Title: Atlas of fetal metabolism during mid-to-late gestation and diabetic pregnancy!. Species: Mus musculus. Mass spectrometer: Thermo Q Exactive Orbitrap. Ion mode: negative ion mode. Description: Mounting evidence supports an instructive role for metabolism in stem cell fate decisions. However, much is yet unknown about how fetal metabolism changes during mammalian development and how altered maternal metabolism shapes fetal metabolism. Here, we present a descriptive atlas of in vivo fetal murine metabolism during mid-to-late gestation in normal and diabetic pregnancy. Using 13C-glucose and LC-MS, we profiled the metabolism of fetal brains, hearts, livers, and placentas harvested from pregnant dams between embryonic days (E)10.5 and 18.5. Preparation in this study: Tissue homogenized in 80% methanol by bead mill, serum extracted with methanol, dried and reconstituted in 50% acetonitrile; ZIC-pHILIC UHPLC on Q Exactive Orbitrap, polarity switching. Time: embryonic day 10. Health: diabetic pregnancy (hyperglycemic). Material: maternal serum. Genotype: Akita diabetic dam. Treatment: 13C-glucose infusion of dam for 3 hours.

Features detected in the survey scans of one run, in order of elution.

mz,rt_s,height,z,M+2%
300.9155,1119,2.1e4,-,-
182.9373,1123,7.7e4,-,-
454.8336,1123,1.9e4,-,-
430.8166,1126,2.1e4,1,-
146.9644,1130,2.0e4,-,-
442.8280,1130,1.9e4,-,-
182.9423,1134,1.3e4,-,-
184.9911,1134,1.2e4,-,-
94.9669,1137,1.5e4,-,-
294.9022,1141,6.7e4,-,-
182.9976,1141,2.9e4,-,-
316.8910,1141,2.2e4,-,-
171.9586,1141,2.0e4,-,-
536.7804,1144,2.2e4,1,-
260.9223,1144,2.1e4,-,-
272.9206,1148,2.3e4,-,-
103.9973,1148,2.2e4,-,-
264.9072,1148,1.6e4,-,-
178.9017,1148,1.2e4,-,-
342.8712,1152,2.0e4,-,-
386.8451,1152,1.9e4,-,-
400.8664,1152,1.5e4,-,-
116.9269,1155,8.3e4,-,-
183.0292,1155,8.0e4,-,-
95.0035,1155,1.9e4,-,-
158.9424,1163,4.4e4,-,-
460.8405,1163,2.0e4,-,-
337.8655,1163,1.3e4,-,-
224.9144,1177,3.3e4,-,-
514.7983,1177,1.8e4,-,-
101.0592,1181,3.3e5,-,-
160.9632,1181,3.5e4,-,-
276.9001,1184,3.7e4,-,-
182.9801,1184,2.6e4,-,-
182.9418,1184,1.3e4,-,-
323.8728,1184,1.3e4,-,-
376.8588,1188,7.3e4,-,-
118.9499,1188,2.7e4,-,-
420.8476,1188,1.8e4,-,-
200.9559,1191,8.3e4,-,-
394.8312,1191,1.2e4,-,-
354.8768,1195,1.3e5,-,-
182.8956,1195,8.4e4,-,-
182.9373,1195,8.1e4,-,-
182.9545,1195,7.1e4,-,-
184.9337,1195,3.0e4,-,-
118.0074,1195,1.5e4,-,-
426.8533,1195,1.2e4,-,-
488.8608,1195,1.1e4,-,-
183.0276,1199,8.8e4,-,-
185.0265,1199,2.8e4,-,-
320.8893,1199,2.4e4,-,-
182.9965,1199,2.1e4,-,-
378.8565,1199,1.3e4,-,-
377.8582,1199,1.2e4,-,-
356.8647,1202,1.3e4,-,-
318.8562,1202,1.2e4,-,-
182.9872,1206,8.0e4,-,-
154.9456,1206,4.6e4,-,-
274.9174,1206,1.2e4,-,-
256.9011,1213,2.7e4,-,-
566.8378,1213,1.6e4,-,-
294.9224,1213,1.5e4,-,-
330.9122,1213,1.1e4,-,-
336.8664,1216,7.4e4,-,-
136.9605,1216,1.6e4,-,-
184.9866,1220,3.0e4,-,-
436.8238,1220,2.8e4,-,-
78.9574,1220,2.1e4,-,-
184.8949,1224,2.1e4,-,-
354.9018,1224,2.0e4,-,-
436.8644,1224,1.4e4,-,-
194.9509,1227,1.9e5,-,-
294.9102,1227,6.7e4,-,-
173.9685,1227,2.0e4,-,-
183.0300,1231,6.1e4,-,-
315.8838,1231,3.3e4,-,-
520.8064,1231,2.6e4,-,-
193.0248,1231,1.4e4,-,-
120.9707,1234,2.1e5,-,-
314.8845,1234,1.9e5,-,-
182.8980,1234,7.7e4,-,-
254.9295,1234,3.5e4,-,-
234.9249,1234,1.1e4,-,-
101.0592,1237,3.2e5,-,-
414.8430,1237,6.3e4,-,-
178.9740,1237,3.4e4,-,-
416.8307,1237,1.9e4,-,-
245.9763,1237,1.6e4,-,-
438.8588,1237,1.6e4,-,-
94.9820,1241,1.4e4,-,-
176.9403,1244,2.9e4,-,-
182.8958,1252,7.6e4,-,-
329.9230,1252,5.0e4,-,-
243.9793,1252,3.7e4,-,-
234.9559,1252,1.3e4,-,-
195.9502,1252,1.2e4,-,-
237.1331,1252,1.2e4,-,-
134.9839,1255,9.1e4,-,-
234.9435,1255,4.8e4,-,-
256.9147,1255,2.1e4,-,-
91.0296,1255,1.5e4,-,-
250.9465,1259,4.2e5,-,-
101.0592,1259,3.7e5,-,-
254.9179,1259,2.8e5,-,-
154.9581,1259,9.4e4,-,-
138.9812,1259,1.9e4,-,-
156.9472,1259,1.3e4,-,-
182.9445,1262,2.4e4,-,-
352.8943,1262,2.1e4,-,-
312.9022,1262,1.4e4,-,-
252.9506,1266,1.3e4,-,-
355.8764,1269,2.4e4,-,-
101.0591,1273,3.1e5,-,-
330.9204,1273,3.1e4,-,-
492.8332,1273,1.8e4,-,-
96.9585,1283,1.7e4,-,-
630.7759,1283,1.3e4,-,-
652.7577,1290,1.2e4,-,-
196.9273,1293,1.2e4,-,-
194.9630,1297,2.8e4,-,-
414.8815,1300,1.4e4,-,-
430.8714,1304,1.8e4,-,-
232.9482,1307,4.0e4,-,-
276.9247,1307,3.2e4,-,-
198.9481,1307,2.7e4,-,-
232.9358,1307,2.1e4,-,-
251.9460,1311,4.6e4,-,-
316.8814,1311,1.8e4,-,-
447.9940,1311,1.7e4,-,-
174.9658,1311,1.4e4,-,-
308.0561,1311,1.3e4,-,-
172.9688,1315,3.9e5,-,-
332.8948,1315,8.2e4,-,-
292.9151,1315,3.5e4,-,-
182.9389,1315,3.3e4,-,-
288.0691,1315,1.7e4,-,-
182.9367,1318,8.6e4,-,-
252.9433,1318,3.2e4,-,-
255.9175,1318,3.1e4,-,-
328.9235,1321,3.2e5,-,-
154.9705,1321,6.1e4,-,-
407.9000,1321,2.8e4,-,-
492.8581,1321,2.2e4,-,-
526.8454,1325,2.0e4,-,-
198.9162,1325,1.7e4,-,-
393.8608,1325,1.5e4,-,-
448.8689,1325,1.4e4,-,-
333.8945,1328,1.7e4,-,-
176.9344,1332,5.8e4,-,-
235.9522,1332,2.5e4,-,-
272.9285,1332,1.3e4,-,-
83.0235,1335,3.0e4,-,-
148.0500,1335,1.6e4,-,-
183.0259,1338,4.8e4,-,-
370.8921,1338,2.6e4,-,-
182.9815,1338,2.0e4,-,-
372.9129,1338,1.7e4,-,-
97.0391,1338,1.3e4,-,-
182.9872,1342,7.8e4,-,-
183.0279,1345,7.9e4,-,-
182.9433,1345,2.0e4,-,-
121.0391,1352,1.6e4,-,-
74.0232,1356,2.5e4,-,-
114.9500,1359,4.2e4,-,-
109.0391,1359,3.9e4,-,-
106.0394,1359,3.8e4,-,-
136.0499,1359,2.4e4,-,-
125.0340,1359,2.3e4,-,-
112.9343,1359,2.0e4,-,-
547.9526,1359,1.3e4,-,-
134.0343,1359,1.2e4,-,-
122.9659,1363,3.7e5,-,-
166.9558,1363,1.1e5,-,-
162.9589,1363,7.2e4,-,-
188.9378,1366,2.9e5,1,-
228.9305,1366,2.1e5,-,-
184.9657,1366,1.6e5,-,-
206.9484,1366,1.2e5,-,-
312.0098,1366,7.1e4,-,-
290.0281,1366,6.3e4,-,-
134.9714,1366,5.7e4,-,-
272.0176,1366,3.9e4,-,-
334.8942,1366,3.6e4,-,-
377.9812,1366,3.2e4,-,-
312.9128,1366,3.0e4,-,-
316.0434,1366,1.8e4,-,-
415.8428,1366,1.6e4,-,-
400.8659,1366,1.2e4,-,-
355.9993,1366,1.2e4,-,-
498.8238,1369,2.6e4,-,-
94.9687,1369,2.0e4,-,-
234.9311,1369,1.9e4,-,-
394.8580,1369,1.2e4,-,-
392.8614,1373,6.8e4,-,-
179.0545,1373,5.8e4,-,-
156.9535,1373,2.3e4,-,-
311.2942,1373,1.6e4,-,-
297.2421,1373,1.3e4,-,-
300.9023,1373,1.2e4,-,-
325.1827,1376,2.6e5,1,-
311.1673,1376,2.6e5,1,-
235.1201,1376,1.4e5,1,-
297.1516,1376,1.1e5,-,-
292.1906,1376,8.0e4,1,-
339.1982,1376,6.5e4,-,-
221.1533,1376,4.7e4,-,-
264.1593,1376,3.6e4,-,-
265.1468,1376,3.5e4,-,-
276.1956,1376,3.4e4,-,-
253.1434,1376,2.5e4,-,-
291.1989,1376,2.2e4,-,-
235.1324,1376,2.2e4,-,-
148.9509,1376,2.0e4,-,-
94.9543,1376,2.0e4,-,-
305.2143,1376,1.8e4,-,-
234.1487,1376,1.6e4,-,-
207.1376,1376,1.6e4,-,-
207.0105,1376,1.6e4,-,-
525.9706,1376,1.5e4,-,-
406.9005,1379,1.4e5,-,-
235.1802,1379,1.0e5,1,-
232.9233,1379,8.4e4,-,-
189.1301,1379,8.0e4,-,-
154.9456,1379,6.9e4,-,-
173.9560,1379,6.0e4,-,-
490.8718,1379,5.5e4,-,-
194.9386,1379,5.1e4,-,-
174.9530,1379,3.8e4,-,-
492.8697,1379,3.7e4,-,-
488.8748,1379,2.8e4,-,-
160.0751,1379,2.5e4,-,-
310.9009,1379,2.1e4,-,-
226.1797,1379,1.9e4,-,-
408.8979,1379,1.9e4,-,-
182.9260,1379,1.8e4,-,-
236.1643,1379,1.6e4,-,-
361.2582,1379,1.6e4,-,-
195.1013,1379,1.4e4,-,-
233.9229,1379,1.3e4,-,-
182.9549,1383,8.8e4,-,-
247.1803,1383,3.6e4,-,-
182.9450,1383,3.2e4,-,-
184.9527,1383,2.6e4,-,-
133.0641,1383,2.4e4,-,-
278.1861,1383,2.1e4,-,-
484.8771,1383,2.0e4,-,-
248.1644,1383,1.9e4,-,-
388.8900,1383,1.2e4,-,-
235.9522,1386,5.9e4,-,-
233.1897,1386,4.1e4,-,-
182.9784,1386,4.1e4,-,-
248.9720,1386,3.6e4,-,-
208.9332,1386,2.6e4,-,-
167.1173,1386,2.5e4,-,-
436.8554,1386,1.5e4,-,-
167.0808,1386,1.4e4,-,-
210.9302,1386,1.3e4,-,-
313.9296,1386,1.2e4,-,-
496.8350,1386,1.1e4,-,-
194.9044,1390,4.9e4,-,-
163.1111,1390,2.2e4,-,-
127.9465,1390,1.5e4,-,-
126.9033,1390,1.1e4,-,-
94.9913,1393,3.3e5,-,-
191.0181,1393,2.9e5,1,9
329.0287,1393,3.7e4,-,-
164.0098,1393,2.7e4,-,-
315.0399,1393,2.0e4,-,-
313.0514,1393,1.4e4,-,-
272.8821,1393,1.2e4,-,-
194.0282,1393,1.2e4,-,-
76.9684,1396,1.6e5,-,-
96.9758,1396,1.0e5,-,-
291.0822,1396,5.5e4,-,-
120.0438,1396,3.6e4,-,-
79.9554,1396,1.9e4,-,-
414.8736,1396,1.6e4,-,-
411.0878,1400,7.6e4,1,-
343.0617,1400,5.7e4,-,-
95.0035,1400,3.6e4,-,-
252.9230,1400,1.1e4,-,-
182.9547,1403,8.9e4,-,-
336.8969,1403,8.9e4,1,13
184.9509,1403,2.9e4,-,-
96.9832,1403,2.6e4,-,-
174.9455,1403,1.7e4,-,-
510.8736,1403,1.2e4,-,-
396.8630,1403,1.2e4,-,-
94.9757,1407,2.0e4,-,-
166.0771,1407,1.5e4,-,-
215.0659,1407,1.3e4,-,-
182.9710,1411,7.8e4,-,-
183.0257,1411,5.4e4,-,-
94.9822,1411,1.8e4,-,-
137.0258,1418,2.6e4,-,-
139.9364,1418,1.2e4,-,-
184.9260,1418,1.1e4,-,-
343.9931,1421,1.7e5,-,-
123.9004,1421,2.0e4,-,-
166.0452,1421,1.3e4,-,-
114.9346,1425,6.0e4,-,-
184.9515,1425,3.1e4,-,-
335.9005,1425,2.6e4,-,-
166.0757,1425,1.8e4,-,-
173.4954,1425,1.6e4,-,-
439.8735,1425,1.3e4,-,-
182.9336,1429,9.1e4,-,-
182.9557,1429,8.6e4,-,-
184.9305,1429,3.0e4,-,-
135.9434,1432,2.0e5,-,-
182.9871,1432,9.2e4,-,-
137.9388,1432,7.7e4,-,-
94.9690,1432,3.7e4,-,-
184.9851,1432,3.4e4,-,-
440.8702,1432,2.3e4,1,-
182.9359,1436,1.1e5,-,-
182.9962,1436,3.4e4,-,-
116.9328,1436,3.0e4,-,-
184.9936,1436,1.2e4,-,-
341.9978,1440,1.3e4,-,-
480.8624,1440,1.3e4,-,-
344.0040,1443,5.1e4,-,-
94.9692,1443,2.7e4,-,-
344.9962,1443,1.8e4,-,-
169.1215,1443,1.4e4,-,-
182.8977,1447,9.9e4,-,-
171.4975,1447,3.7e4,2,-
380.9037,1447,3.4e4,-,-
184.8939,1447,3.3e4,-,-
94.9542,1447,2.7e4,-,-
184.9663,1450,6.4e4,-,-
166.0602,1450,1.3e4,-,-
183.0280,1457,1.3e5,-,-
182.9955,1457,3.3e4,-,-
184.9365,1457,2.4e4,-,-
166.1091,1457,1.8e4,-,-
291.1987,1457,1.2e4,-,-
184.9518,1461,2.7e4,-,-
182.9815,1461,2.4e4,-,-
183.0002,1465,1.4e4,-,-
94.9830,1472,1.4e4,-,-
184.9291,1475,2.0e4,-,-
402.8855,1475,1.9e4,-,-
379.9072,1475,1.9e4,-,-
94.9552,1475,1.6e4,-,-
184.9662,1479,6.3e4,-,-
184.9933,1479,1.3e4,-,-
94.9822,1483,1.4e4,-,-
182.9902,1486,1.1e5,-,-
184.9868,1486,4.0e4,-,-
169.0855,1486,1.5e4,-,-
167.0521,1490,1.7e4,-,-
94.9912,1497,3.7e4,-,-
182.8986,1501,9.5e4,-,-
183.0304,1501,6.6e4,-,-
184.9882,1501,3.3e4,-,-
199.1323,1501,1.2e4,-,-
182.9371,1504,1.2e5,-,-
302.9265,1508,2.8e4,-,-
106.0394,1508,1.6e4,-,-
182.9819,1508,1.4e4,-,-
184.9329,1512,3.7e4,-,-
94.9913,1512,3.5e4,-,-
182.9543,1515,8.8e4,-,-
167.0519,1515,1.9e4,-,-
94.9697,1522,1.6e4,-,-
165.9953,1526,1.7e4,-,-
182.8986,1537,8.0e4,-,-
182.9979,1537,3.4e4,-,-
155.0891,1537,1.1e4,-,-
183.0298,1540,1.0e5,-,-
185.0277,1540,3.4e4,-,-
182.9791,1540,3.4e4,-,-
182.9437,1544,2.9e4,-,-
79.9554,1544,2.5e4,-,-
166.0600,1544,1.4e4,-,-
182.9954,1558,3.4e4,-,-
184.9510,1558,3.0e4,-,-
166.0452,1558,1.8e4,-,-
182.9342,1561,1.2e5,-,-
182.9877,1561,1.1e5,-,-
166.0284,1561,2.5e4,-,-
182.8958,1568,1.1e5,-,-
184.8918,1568,3.4e4,-,-
165.9971,1568,2.0e4,-,-
166.1107,1568,1.6e4,-,-
182.9901,1572,1.1e5,-,-
182.9544,1572,8.6e4,-,-
182.9368,1579,1.2e5,-,-
79.9553,1579,2.6e4,-,-
182.9809,1579,1.9e4,-,-
182.8985,1582,7.4e4,-,-
184.8943,1582,2.9e4,-,-
94.9694,1582,1.6e4,-,-
166.0774,1586,2.1e4,-,-
167.0521,1586,2.0e4,-,-
182.9299,1593,5.4e4,-,-
182.9974,1596,2.6e4,-,-
183.0281,1600,1.0e5,-,-
